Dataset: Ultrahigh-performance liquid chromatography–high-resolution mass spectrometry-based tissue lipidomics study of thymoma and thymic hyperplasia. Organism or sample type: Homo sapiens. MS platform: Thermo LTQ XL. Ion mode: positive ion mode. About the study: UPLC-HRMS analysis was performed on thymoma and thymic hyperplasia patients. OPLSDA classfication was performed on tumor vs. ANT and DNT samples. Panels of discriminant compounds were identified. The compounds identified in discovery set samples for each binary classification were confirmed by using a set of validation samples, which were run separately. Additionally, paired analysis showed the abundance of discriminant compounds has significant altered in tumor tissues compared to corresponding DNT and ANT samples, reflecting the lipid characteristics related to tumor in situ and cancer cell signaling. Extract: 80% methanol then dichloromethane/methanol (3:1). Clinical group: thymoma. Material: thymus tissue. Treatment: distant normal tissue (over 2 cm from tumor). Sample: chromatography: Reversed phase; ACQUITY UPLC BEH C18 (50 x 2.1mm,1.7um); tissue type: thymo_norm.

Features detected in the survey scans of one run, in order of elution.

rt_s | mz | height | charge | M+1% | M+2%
972 | 116.143 | 5.3e4 | 1 | 6 | -
972 | 802.762 | 1.1e4 | 1 | 74 | -
972 | 158.964 | 6.8e3 | - | - | -
974 | 804.706 | 3.9e4 | 1 | 49 | -
974 | 858.752 | 1.6e4 | 1 | 56 | 13
974 | 847.819 | 1.0e4 | 1 | 71 | -
975 | 832.736 | 4.1e4 | - | - | -
975 | 922.840 | 2.7e4 | 1 | 80 | 21
975 | 948.855 | 1.1e4 | 1 | 60 | -
975 | 325.219 | 9.5e3 | - | - | -
975 | 834.742 | 4.4e3 | - | - | -
976 | 856.736 | 1.3e4 | 1 | 55 | -
976 | 884.769 | 1.1e4 | 1 | 73 | 21
976 | 882.752 | 7.7e3 | 1 | 56 | -
976 | 831.733 | 6.7e3 | - | - | -
976 | 464.371 | 5.4e3 | - | - | -
976 | 911.788 | 5.3e3 | - | - | -
976 | 171.185 | 5.2e3 | - | - | -
978 | 950.803 | 1.2e4 | 1 | 27 | -
978 | 787.619 | 4.3e3 | - | - | -
979 | 771.645 | 1.1e4 | 1 | 34 | -
979 | 813.635 | 6.8e3 | - | - | -
980 | 830.722 | 7.9e3 | - | - | -
980 | 839.650 | 6.8e3 | 1 | 64 | -
980 | 819.752 | 6.5e3 | - | - | -
980 | 797.741 | 3.9e3 | - | - | -
981 | 823.675 | 2.0e4 | 1 | 58 | 21
981 | 797.661 | 1.3e4 | 1 | 63 | -
981 | 892.794 | 1.0e4 | - | - | -
983 | 849.691 | 2.1e4 | 1 | 53 | 17
983 | 818.753 | 9.3e3 | - | - | -
983 | 831.725 | 6.2e3 | - | - | -
983 | 102.125 | 5.8e3 | - | - | -
983 | 724.679 | 4.5e3 | - | - | -
984 | 865.665 | 6.9e3 | 1 | 61 | -
984 | 429.175 | 4.9e3 | - | - | -
984 | 144.065 | 4.1e3 | - | - | -
984 | 827.711 | 3.8e3 | - | - | -
985 | 1068.346 | 6.1e4 | 1 | 100 | 87
985 | 198.693 | 7.8e3 | - | - | -
